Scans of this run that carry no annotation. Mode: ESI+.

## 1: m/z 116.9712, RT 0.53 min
Peak mass/charge Relative
1 115.960 1000

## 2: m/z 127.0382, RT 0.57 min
Peak mass/charge Relative
1 83.047 49
2 84.958 246
3 85.962 45
4 102.970 59
5 103.947 49
6 120.968 47
7 121.002 63
8 127.039 1000

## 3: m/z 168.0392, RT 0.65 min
Peak mass/charge Relative
1 84.960 1000
2 102.970 217
3 125.985 138
4 126.076 49
5 126.990 52
6 142.088 67
7 143.992 242
8 144.997 67
9 162.002 104

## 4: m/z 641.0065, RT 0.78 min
Peak mass/charge Relative
1 186.043 454
2 245.940 545
3 291.943 523
4 302.006 523
5 316.079 454
6 331.229 500
7 333.024 432
8 338.096 750
9 340.893 545
10 360.968 432
11 361.005 705
12 362.218 477
13 387.416 568
14 400.250 659
15 402.916 864
16 418.971 364
17 448.772 432
18 453.461 591
19 474.396 659
20 479.868 750
21 482.733 432
22 490.841 477
23 491.248 477
24 532.396 727
25 537.826 591
26 542.023 705
27 559.342 613
28 581.949 386
29 582.400 432
30 587.078 523
31 591.064 682
32 602.021 705
33 605.981 545
34 629.129 386
35 634.723 1000
36 638.004 477

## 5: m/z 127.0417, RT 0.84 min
Peak mass/charge Relative
1 80.048 34
2 82.013 31
3 84.958 699
4 102.945 33
5 102.971 137
6 108.043 82
7 127.039 1000

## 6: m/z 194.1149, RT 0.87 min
Peak mass/charge Relative
1 83.928 67
2 130.010 77
3 131.950 61
4 132.080 80
5 133.992 103
6 134.947 112
7 135.048 224
8 145.138 54
9 169.956 54
10 170.959 109
11 171.015 61
12 175.033 61
13 175.087 80
14 180.966 122
15 183.020 80
16 188.971 80
17 192.187 51
18 194.117 1000

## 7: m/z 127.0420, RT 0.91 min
Peak mass/charge Relative
1 84.959 260
2 85.961 45
3 86.954 31
4 102.968 69
5 108.044 52
6 109.027 147
7 110.065 45
8 122.029 59
9 127.038 1000

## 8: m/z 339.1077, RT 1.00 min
Peak mass/charge Relative
1 155.948 35
2 165.971 35
3 179.005 35
4 205.989 34
5 226.869 37
6 254.933 39
7 292.262 50
8 297.143 29
9 305.207 37
10 310.180 47
11 310.869 44
12 311.187 32
13 314.815 32
14 317.220 40
15 337.102 1000

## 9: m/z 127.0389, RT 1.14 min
Peak mass/charge Relative
1 84.958 569
2 102.972 78
3 105.022 112
4 108.043 134
5 127.039 1000

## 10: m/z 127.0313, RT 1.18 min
Peak mass/charge Relative
1 82.060 77
2 84.959 1000
3 102.971 151
4 108.045 204
5 120.980 74

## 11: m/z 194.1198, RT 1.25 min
Peak mass/charge Relative
1 89.956 52
2 148.111 56
3 156.027 72
4 164.995 78
5 170.007 56
6 170.966 111
7 177.012 59
8 177.127 65
9 194.116 1000

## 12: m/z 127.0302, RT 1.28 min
Peak mass/charge Relative
1 84.044 55
2 84.077 47
3 84.959 1000
4 85.963 79
5 86.963 55
6 102.947 62
7 102.968 97
8 104.013 94
9 114.022 47
10 116.972 47

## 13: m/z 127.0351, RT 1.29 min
Peak mass/charge Relative
1 84.958 1000
2 99.004 189
3 102.968 680
4 108.041 229
5 109.029 205
6 114.044 303
7 120.982 205

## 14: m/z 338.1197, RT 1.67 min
Peak mass/charge Relative
1 98.968 847
2 142.913 487
3 197.978 590
4 210.950 795
5 214.823 744
6 231.897 897
7 254.945 770
8 263.011 667
9 266.060 667
10 297.032 693
11 302.972 487
12 309.891 1000
13 312.994 513
14 316.002 461
15 318.931 461
16 322.249 461

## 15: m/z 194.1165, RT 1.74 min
Peak mass/charge Relative
1 81.032 78
2 83.070 81
3 99.042 103
4 107.039 50
5 107.055 72
6 135.042 178
7 136.052 122
8 149.941 53
9 150.082 81
10 151.956 90
11 152.954 90
12 155.048 103
13 179.108 78
14 194.116 1000

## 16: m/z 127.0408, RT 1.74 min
Peak mass/charge Relative
1 81.033 117
2 84.040 42
3 84.960 230
4 102.966 97
5 110.057 55
6 110.975 44
7 116.003 49
8 116.034 62
9 127.038 1000

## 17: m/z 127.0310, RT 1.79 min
Peak mass/charge Relative
1 83.056 169
2 84.959 1000
3 97.988 94
4 100.074 99
5 102.970 192
6 112.977 99

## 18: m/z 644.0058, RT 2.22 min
Peak mass/charge Relative
1 133.982 404
2 147.013 351
3 194.994 386
4 282.859 369
5 311.893 456
6 311.949 421
7 312.955 281
8 333.098 404
9 337.094 316
10 339.810 386
11 346.914 298
12 347.870 456
13 347.964 527
14 353.270 527
15 359.917 281
16 368.908 351
17 380.234 351
18 383.094 334
19 392.076 351
20 405.010 456
21 433.983 298
22 462.110 509
23 469.045 334
24 475.547 281
25 479.819 509
26 489.197 474
27 495.138 369
28 505.953 316
29 533.919 351
30 541.013 351
31 566.664 632
32 604.111 527
33 622.044 1000
34 641.024 351
35 641.446 369
36 641.502 667

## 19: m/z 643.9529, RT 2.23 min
Peak mass/charge Relative
1 164.880 223
2 247.995 155
3 256.945 165
4 303.840 243
5 319.187 233
6 333.176 311
7 373.004 243
8 374.874 350
9 400.416 194
10 402.896 223
11 404.985 388
12 405.871 281
13 408.868 155
14 433.018 204
15 435.826 320
16 469.331 155
17 471.182 175
18 476.470 388
19 512.242 233
20 515.783 165
21 529.354 388
22 601.771 165
23 601.987 155
24 602.031 476
25 603.030 350
26 609.462 165
27 620.776 204
28 622.024 165
29 630.182 175
30 640.994 1000

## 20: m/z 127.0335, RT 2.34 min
Peak mass/charge Relative
1 82.065 105
2 84.958 1000
3 105.001 147
4 105.015 147

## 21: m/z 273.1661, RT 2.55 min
Peak mass/charge Relative
1 114.099 69
2 128.985 83
3 139.111 90
4 189.087 66
5 192.023 90
6 193.111 59
7 212.919 114
8 212.981 90
9 226.983 66
10 228.947 69
11 229.060 86
12 229.989 55
13 230.051 66
14 230.931 118
15 238.864 104
16 238.968 86
17 250.936 135
18 251.089 66
19 273.166 1000

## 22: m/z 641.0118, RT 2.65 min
Peak mass/charge Relative
1 160.990 404
2 201.042 308
3 226.098 423
4 226.978 442
5 246.920 481
6 262.909 327
7 302.997 654
8 310.918 327
9 311.077 365
10 322.866 461
11 329.971 654
12 377.399 385
13 394.218 461
14 411.228 423
15 424.052 615
16 440.831 346
17 441.927 577
18 462.905 365
19 507.172 327
20 512.021 423
21 517.109 461
22 518.321 404
23 529.463 404
24 529.758 365
25 535.938 365
26 536.949 327
27 540.887 442
28 553.031 365
29 554.502 654
30 576.703 404
31 587.952 404
32 588.923 577
33 602.013 1000
34 632.620 519
35 638.333 346
36 641.018 404

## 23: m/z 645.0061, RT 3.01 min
Peak mass/charge Relative
1 130.026 393
2 158.040 310
3 249.074 274
4 282.845 452
5 295.125 226
6 308.130 214
7 323.984 262
8 349.006 286
9 355.980 298
10 365.042 250
11 368.882 214
12 370.896 274
13 384.439 298
14 387.243 536
15 387.872 262
16 396.785 393
17 436.201 262
18 451.118 262
19 459.874 238
20 465.870 310
21 469.203 262
22 480.848 238
23 501.083 274
24 505.477 405
25 524.456 357
26 525.548 238
27 531.934 310
28 534.945 214
29 542.010 214
30 560.682 238
31 572.986 250
32 576.971 286
33 621.191 298
34 622.026 250
35 641.527 631
36 645.005 1000

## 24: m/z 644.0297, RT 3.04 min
Peak mass/charge Relative
1 204.962 459
2 213.063 541
3 227.959 568
4 249.905 676
5 327.096 568
6 347.046 514
7 359.029 514
8 375.813 1000
9 379.172 622
10 407.482 568
11 411.460 784
12 422.473 568
13 437.525 514
14 441.141 622
15 457.788 486
16 475.993 865
17 481.419 622
18 487.998 811
19 501.055 676
20 501.395 649
21 502.033 568
22 520.066 514
23 522.009 622
24 544.026 595
25 571.695 486
26 578.935 568
27 580.792 622
28 591.093 541
29 596.021 676
30 602.041 541
31 609.315 595
32 622.015 649
33 623.032 757
34 623.505 703
35 637.977 649
36 641.503 784

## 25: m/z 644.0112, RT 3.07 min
Peak mass/charge Relative
1 205.003 55
2 215.969 65
3 237.906 43
4 268.992 55
5 285.057 50
6 289.164 55
7 290.935 58
8 291.938 43
9 295.877 45
10 301.028 70
11 301.859 53
12 357.147 75
13 432.128 58
14 436.963 75
15 438.787 53
16 444.443 55
17 456.890 53
18 468.804 48
19 472.675 70
20 506.688 50
21 513.520 50
22 531.793 48
23 535.848 78
24 539.069 43
25 563.982 55
26 568.224 45
27 573.978 48
28 581.707 111
29 582.075 58
30 599.367 58
31 601.274 90
32 602.011 108
33 640.999 63
34 641.335 48
35 641.740 121
36 644.010 1000

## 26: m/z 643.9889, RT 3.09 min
Peak mass/charge Relative
1 143.035 468
2 156.031 355
3 166.060 387
4 187.092 500
5 210.916 274
6 246.918 274
7 269.944 419
8 272.028 371
9 292.922 435
10 295.035 355
11 310.883 387
12 331.212 290
13 331.948 371
14 356.315 387
15 356.941 516
16 366.103 306
17 380.837 403
18 396.010 322
19 398.000 387
20 400.051 419
21 436.169 419
22 444.156 484
23 476.844 339
24 480.980 419
25 484.841 484
26 498.130 258
27 533.120 403
28 540.138 306
29 564.895 290
30 590.860 339
31 592.939 274
32 594.436 419
33 602.020 322
34 606.783 468
35 619.915 355
36 641.003 1000

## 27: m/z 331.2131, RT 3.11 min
Peak mass/charge Relative
1 126.027 220
2 149.056 1000
3 150.062 209
4 158.911 242
5 168.154 264
6 220.889 209
7 230.857 286
8 239.224 264
9 239.988 308
10 252.828 319
11 259.246 286
12 269.984 308
13 274.968 253
14 281.933 286
15 286.340 231
16 306.859 330
17 329.191 450

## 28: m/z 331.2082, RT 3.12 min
Peak mass/charge Relative
1 75.967 62
2 105.035 55
3 137.135 33
4 149.063 294
5 150.064 78
6 164.942 45
7 220.066 38
8 226.990 51
9 243.017 44
10 243.851 47
11 263.069 62
12 264.924 36
13 271.931 36
14 282.081 29
15 282.978 56
16 285.060 38
17 287.947 73
18 292.934 38
19 302.996 29
20 304.958 33
21 307.066 45
22 307.926 33
23 310.934 31
24 312.298 42
25 329.198 149
26 331.209 1000

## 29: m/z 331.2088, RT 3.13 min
Peak mass/charge Relative
1 84.958 33
2 105.035 45
3 122.069 29
4 140.068 59
5 149.061 100
6 151.100 48
7 158.928 42
8 169.077 36
9 195.022 35
10 200.981 32
11 205.081 23
12 250.927 42
13 258.928 32
14 266.064 33
15 269.211 30
16 273.000 26
17 273.169 29
18 280.960 27
19 285.282 43
20 289.156 43
21 290.997 33
22 294.182 27
23 294.986 33
24 296.987 32
25 298.052 29
26 298.123 30
27 305.998 51
28 309.051 29
29 310.963 45
30 311.198 43
31 312.288 23
32 329.165 41
33 329.197 214
34 331.210 1000

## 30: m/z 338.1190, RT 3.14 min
Peak mass/charge Relative
1 134.069 794
2 136.933 647
3 152.162 1000
4 194.976 765
5 233.045 588
6 248.956 706
7 251.123 588
8 276.999 912
9 297.966 559
10 309.213 529
11 312.911 676
12 312.959 559
13 313.151 618
14 313.198 559
15 332.205 735
16 334.173 853
17 336.386 471

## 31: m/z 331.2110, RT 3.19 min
Peak mass/charge Relative
1 135.080 50
2 140.965 68
3 149.059 202
4 165.969 76
5 167.151 63
6 176.975 73
7 178.998 55
8 195.997 97
9 202.029 50
10 204.027 99
11 228.910 47
12 235.066 52
13 239.033 63
14 250.100 60
15 259.009 50
16 270.895 52
17 274.999 47
18 279.023 65
19 291.890 73
20 293.109 115
21 293.922 52
22 294.838 42
23 306.866 58
24 326.964 65
25 329.190 385
26 331.210 1000

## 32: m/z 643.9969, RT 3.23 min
Peak mass/charge Relative
1 158.928 55
2 236.010 76
3 263.070 58
4 305.021 47
5 323.805 55
6 330.943 55
7 354.867 100
8 365.995 87
9 370.881 63
10 401.002 61
11 404.390 74
12 424.843 63
13 426.878 53
14 432.737 76
15 433.131 50
16 434.058 87
17 456.354 61
18 479.025 53
19 489.844 82
20 507.102 50
21 511.908 126
22 523.906 82
23 524.060 79
24 552.924 68
25 563.149 68
26 564.956 53
27 569.898 79
28 583.969 50
29 588.237 82
30 591.025 58
31 597.894 53
32 602.021 137
33 620.002 55
34 622.064 74
35 641.147 116
36 644.006 1000

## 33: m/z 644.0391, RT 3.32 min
Peak mass/charge Relative
1 80.931 522
2 125.990 1000
3 191.959 413
4 201.009 391
5 215.017 413
6 243.907 630
7 247.938 565
8 283.941 739
9 320.989 543
10 353.242 500
11 364.998 413
12 405.954 674
13 410.746 522
14 414.183 630
15 419.115 891
16 445.408 435
17 451.053 413
18 453.913 565
19 454.507 435
20 463.085 522
21 480.021 413
22 482.984 435
23 520.811 413
24 524.830 782
25 526.047 630
26 557.304 565
27 576.120 695
28 581.051 413
29 597.410 630
30 599.478 739
31 601.999 413
32 602.039 565
33 616.588 652
34 620.322 478
35 623.049 478
36 640.994 869

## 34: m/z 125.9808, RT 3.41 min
Peak mass/charge Relative
1 80.047 70
2 84.959 1000
3 85.960 40
4 99.047 57
5 102.970 162
6 109.025 67
7 115.942 57
8 116.970 55
9 120.979 87
10 123.047 85
11 124.076 42
12 125.984 60

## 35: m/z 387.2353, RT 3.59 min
Peak mass/charge Relative
1 86.096 63
2 118.082 72
3 175.129 75
4 186.923 55
5 192.931 49
6 225.004 89
7 231.052 52
8 232.899 49
9 238.978 80
10 250.950 89
11 265.127 86
12 288.864 52
13 291.041 78
14 303.190 101
15 308.070 60
16 311.871 57
17 319.951 69
18 320.204 57
19 322.795 52
20 326.969 89
21 327.173 49
22 331.100 72
23 332.029 57
24 334.860 69
25 335.974 57
26 336.875 49
27 338.877 46
28 339.230 78
29 348.117 69
30 363.212 95
31 368.177 49
32 370.871 72
33 371.087 52
34 371.136 49
35 371.972 57
36 387.237 1000

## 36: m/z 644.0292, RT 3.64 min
Peak mass/charge Relative
1 117.958 744
2 143.112 564
3 149.001 564
4 203.013 589
5 209.118 641
6 219.021 846
7 235.012 615
8 241.941 564
9 255.045 795
10 284.066 795
11 339.227 589
12 341.905 641
13 347.909 795
14 380.990 589
15 391.939 513
16 409.070 589
17 412.882 538
18 435.878 718
19 436.530 538
20 473.052 666
21 485.960 718
22 503.066 513
23 506.715 513
24 521.212 513
25 543.003 589
26 570.962 564
27 578.960 744
28 587.193 692
29 594.480 795
30 598.298 1000
31 602.041 795
32 603.030 615
33 618.036 769
34 622.265 718
35 624.647 718
36 641.008 666

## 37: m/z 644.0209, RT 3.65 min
Peak mass/charge Relative
1 145.060 44
2 213.114 58
3 214.890 44
4 255.021 72
5 268.966 44
6 280.003 64
7 281.330 46
8 293.916 80
9 334.015 89
10 372.073 93
11 391.083 64
12 394.992 64
13 409.046 44
14 409.165 40
15 418.500 58
16 423.846 56
17 499.326 46
18 511.112 58
19 512.450 44
20 538.916 44
21 540.002 44
22 546.914 52
23 563.909 42
24 568.226 42
25 568.981 68
26 574.137 60
27 581.810 48
28 601.020 44
29 602.029 72
30 603.983 42
31 628.519 62
32 639.464 52
33 640.830 76
34 641.001 103
35 642.253 68
36 644.014 1000

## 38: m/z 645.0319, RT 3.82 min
Peak mass/charge Relative
1 216.069 300
2 236.875 433
3 237.031 1000
4 260.968 400
5 264.891 333
6 326.060 333
7 333.985 400
8 336.076 333
9 339.212 350
10 353.206 350
11 356.129 300
12 358.938 350
13 359.288 300
14 377.047 383
15 408.419 433
16 417.129 450
17 418.879 317
18 420.137 300
19 431.788 433
20 446.298 367
21 454.431 333
22 482.586 383
23 510.009 350
24 532.155 466
25 544.404 333
26 558.967 317
27 564.912 350
28 566.037 367
29 569.945 400
30 576.525 583
31 591.927 350
32 599.891 350
33 611.165 350
34 622.735 383
35 641.450 367
36 642.011 767

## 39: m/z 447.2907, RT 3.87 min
Peak mass/charge Relative
1 83.024 51
2 115.086 64
3 179.014 79
4 194.057 61
5 205.021 74
6 210.958 59
7 211.977 51
8 215.971 71
9 223.029 66
10 232.920 51
11 246.917 61
12 303.022 56
13 308.933 89
14 314.997 61
15 342.839 61
16 348.989 59
17 349.103 66
18 352.863 71
19 359.262 66
20 363.191 71
21 365.918 66
22 369.023 117
23 379.123 56
24 384.084 59
25 393.074 92
26 393.224 64
27 397.469 74
28 403.024 102
29 406.663 97
30 408.922 66
31 409.483 94
32 410.998 79
33 417.034 94
34 440.034 64
35 445.216 102
36 447.287 1000

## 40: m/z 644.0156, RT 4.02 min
Peak mass/charge Relative
1 133.086 71
2 149.056 75
3 168.068 68
4 189.012 78
5 251.164 68
6 281.996 65
7 286.933 65
8 310.384 78
9 319.911 110
10 339.213 68
11 345.175 136
12 357.169 78
13 365.876 120
14 366.898 88
15 367.780 78
16 369.257 78
17 370.188 71
18 375.133 68
19 387.992 91
20 432.171 65
21 446.787 75
22 471.051 120
23 476.875 104
24 492.975 88
25 493.751 78
26 519.876 68
27 521.176 81
28 533.818 71
29 552.886 65
30 578.469 81
31 579.937 94
32 596.028 91
33 596.941 104
34 604.783 75
35 617.978 91
36 644.016 1000

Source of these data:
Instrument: impact
Run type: blank
Method: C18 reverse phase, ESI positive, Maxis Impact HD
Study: Malawi Legume Study
Keywords: Stool, metabolomics
Accession: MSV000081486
